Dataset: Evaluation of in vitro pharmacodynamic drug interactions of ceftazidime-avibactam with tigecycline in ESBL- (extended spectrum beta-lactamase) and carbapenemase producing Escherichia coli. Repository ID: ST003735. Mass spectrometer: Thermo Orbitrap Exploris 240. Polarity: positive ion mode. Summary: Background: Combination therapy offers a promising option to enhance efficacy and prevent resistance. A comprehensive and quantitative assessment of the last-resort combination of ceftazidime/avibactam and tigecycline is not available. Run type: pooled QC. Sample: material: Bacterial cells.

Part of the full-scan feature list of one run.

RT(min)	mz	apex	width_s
3.78	272.1962	6.5e5	8
3.79	304.2995	2.3e6	70
3.79	86.0947	1.2e6	21
3.79	228.4184	8.5e5	6
3.81	723.3912	1.2e6	17
3.81	639.4186	9.0e5	9
3.81	259.1285	7.8e5	18
3.81	232.1816	6.9e5	10
3.82	385.2441	3.9e6	16
3.82	461.2423	3.6e6	19
3.82	548.3182	7.8e5	6
3.82	613.3907	7.3e5	8
3.84	196.0966	6.9e5	23
3.84	494.2321	6.1e5	18
3.86	352.1631	7.8e5	6
3.87	221.0919	5.7e6	18
3.87	627.4065	2.0e6	11
3.89	160.1330	3.4e6	19
3.89	542.3540	2.0e6	18
3.89	221.1031	1.2e6	20
3.92	271.1762	1.5e6	13
3.93	211.1440	2.2e6	56
3.95	426.2019	1.9e6	21
3.95	380.2175	6.5e5	15
3.96	779.5119	7.4e5	20
3.98	131.1177	2.9e6	18
3.98	120.0806	2.3e6	8
3.98	532.3097	1.2e6	25
3.99	548.2836	1.2e6	23
3.99	454.2653	7.8e5	17
4.01	442.2655	1.4e6	21
4.01	739.4780	1.3e6	15
4.01	106.0497	1.0e6	94
4.03	639.4053	6.1e5	20
4.04	576.3407	1.4e6	15
4.06	327.2103	3.7e6	38
4.06	120.0806	3.0e6	6
4.07	738.4746	3.0e6	17
4.09	348.1949	1.3e6	13
4.09	335.1709	7.1e5	18
